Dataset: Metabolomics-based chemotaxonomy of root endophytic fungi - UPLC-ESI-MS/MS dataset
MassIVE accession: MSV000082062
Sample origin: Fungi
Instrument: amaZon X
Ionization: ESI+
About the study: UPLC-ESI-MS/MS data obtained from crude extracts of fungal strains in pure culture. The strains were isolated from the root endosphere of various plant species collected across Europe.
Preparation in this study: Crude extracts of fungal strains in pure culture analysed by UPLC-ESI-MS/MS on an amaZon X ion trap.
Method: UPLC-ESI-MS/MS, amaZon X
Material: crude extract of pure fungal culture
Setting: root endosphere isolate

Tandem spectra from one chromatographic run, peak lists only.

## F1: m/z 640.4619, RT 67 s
586.2415:100 527.3052:77 196.1230:75 214.0826:51 186.0219:50 427.1429:50 471.0532:48 539.2421:48 502.1480:46 522.0218:44

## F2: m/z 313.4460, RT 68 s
296.3065:100 109.1428:30 297.2986:25 239.1609:16 209.8970:16 296.7814:13 120.9954:8 267.1469:8 123.0993:6 215.0895:5

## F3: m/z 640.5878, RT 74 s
196.1435:100 427.1703:79 214.0556:66 594.0890:37 399.3989:34 612.2764:33 527.2532:33 603.5846:32 197.1767:30 623.2029:23

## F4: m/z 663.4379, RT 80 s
607.3838:100 551.2561:86 552.3235:26 608.3458:25 336.1577:18 549.1707:17 495.2307:15 551.3892:14 496.1705:13 627.2916:8

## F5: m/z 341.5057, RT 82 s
267.8971:100 171.0530:72 217.1054:66 108.9769:51 282.3310:51 249.1703:50 192.9595:47 297.1781:46 317.0617:44 280.0215:44

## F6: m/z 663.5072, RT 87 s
607.2828:100 551.2865:94 552.2144:60 608.2675:41 496.1907:27 495.2110:27 601.8606:18 336.0992:16 549.1587:16 550.2916:11

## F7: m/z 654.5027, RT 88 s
441.1882:100 611.1276:63 608.5236:53 639.3357:50 210.1655:49 576.8029:45 589.9594:45 213.9845:44 636.3372:42 555.1166:40

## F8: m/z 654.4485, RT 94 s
196.1315:100 324.9918:72 593.2404:69 609.7720:67 427.2422:63 626.3699:57 561.6157:57 409.2423:56 629.1797:52 613.0844:46

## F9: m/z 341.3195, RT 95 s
324.1912:100 322.0557:96 296.2863:96 109.0200:72 221.0220:67 236.2094:67 319.2411:60 299.9910:55 329.1165:47 107.1146:39

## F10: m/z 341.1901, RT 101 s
322.3110:100 295.1940:88 193.0236:85 265.2852:75 135.9282:66 324.3403:60 213.1156:57 279.1779:50 252.0532:40 298.0850:38

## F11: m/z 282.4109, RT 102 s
247.1611:100 265.1948:90 263.1655:70 121.1084:18 245.2632:18 148.8345:15 182.0537:15 266.3101:14 165.1752:14 154.9908:14

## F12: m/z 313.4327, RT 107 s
296.2480:100 295.0538:28 267.1154:25 220.9593:23 296.8124:21 295.9277:18 238.0845:16 136.9901:15 144.9906:14 297.3117:14

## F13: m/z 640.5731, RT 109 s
196.1243:100 527.2938:27 214.0855:23 525.1469:18 630.1524:16 436.0842:16 341.3968:16 558.2959:15 609.7406:15 597.7405:14

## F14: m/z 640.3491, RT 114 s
196.1883:100 214.1194:82 622.8289:72 427.3240:70 527.0629:44 527.3361:38 414.2424:36 444.7413:34 426.8973:29 320.9073:26

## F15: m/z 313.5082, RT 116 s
296.3309:100 296.1376:52 253.0659:44 172.0877:39 199.8346:31 297.0229:31 295.0391:30 130.9590:26 165.1587:23 297.3381:23

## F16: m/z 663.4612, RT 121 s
551.2704:100 607.2967:78 336.1224:33 608.2531:32 549.2455:31 495.2064:18 551.6688:14 552.3726:13 496.2065:13 645.2407:5

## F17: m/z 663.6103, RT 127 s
607.3006:100 551.2466:93 552.2135:43 608.2870:33 549.2050:27 336.1265:22 495.2442:13 637.7155:12 496.2888:11 467.1174:10

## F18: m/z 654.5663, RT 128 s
210.0508:100 608.8973:53 636.4913:43 196.1509:41 430.2116:36 519.0533:31 617.2430:29 324.0540:29 542.2407:28 610.3344:28

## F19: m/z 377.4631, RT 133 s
251.1627:100 171.0135:49 159.0917:44 197.1881:40 252.1509:32 157.0813:31 293.2401:28 292.0645:24 237.0678:22 236.0218:20

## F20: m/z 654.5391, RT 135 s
210.0742:100 441.2040:63 541.2323:59 498.7406:43 214.0428:40 527.2668:38 382.0531:36 494.8133:35 607.2095:33 626.2535:33

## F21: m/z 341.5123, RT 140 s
294.7729:100 323.0770:52 267.9229:48 329.3659:42 202.9281:36 193.1156:34 109.0424:27 322.3680:24 123.1591:24 151.0528:21

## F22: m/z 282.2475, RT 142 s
247.1826:100 265.0102:35 265.2333:33 169.1156:24 121.0800:20 199.1469:20 135.0984:17 239.2091:17 266.3349:16 153.0845:13

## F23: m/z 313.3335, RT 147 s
296.2939:100 269.1964:23 228.9949:23 270.1165:19 123.0894:18 296.9526:18 267.0530:17 295.1761:12 145.9279:11 102.9905:10

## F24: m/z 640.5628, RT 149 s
196.0923:100 527.1791:37 214.0543:36 427.3109:33 310.0972:27 513.4907:25 444.9633:23 528.1909:22 605.8732:22 620.9574:19

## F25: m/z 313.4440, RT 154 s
296.2893:100 220.1159:27 109.0591:27 172.0876:26 253.8255:25 297.1734:25 294.3678:21 257.1964:21 170.1158:21 267.8054:17

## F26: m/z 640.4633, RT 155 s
196.1232:100 213.9979:76 622.8384:54 527.2468:48 594.7719:39 294.0534:37 428.2328:36 580.0218:28 568.3232:25 528.2405:25

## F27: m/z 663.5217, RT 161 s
607.3483:100 551.2838:79 552.2845:49 608.2918:34 549.2393:30 496.2307:22 495.1710:21 550.1990:18 609.4341:14 636.5858:13

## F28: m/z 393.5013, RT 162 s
251.0683:100 376.2286:100 375.2328:88 376.0470:77 268.1778:73 173.0436:54 269.0847:51 267.1251:48 371.7044:46 371.8936:40

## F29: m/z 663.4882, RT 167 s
607.3427:100 551.2123:63 552.2991:60 608.3206:36 549.2535:32 495.2575:20 551.3950:19 335.9595:15 337.0934:14 336.1940:13

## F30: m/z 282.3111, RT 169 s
247.2280:100 265.2460:58 137.1290:16 248.2290:16 263.0903:15 185.0217:15 180.0880:13 241.1616:12 135.0861:10 113.0531:9
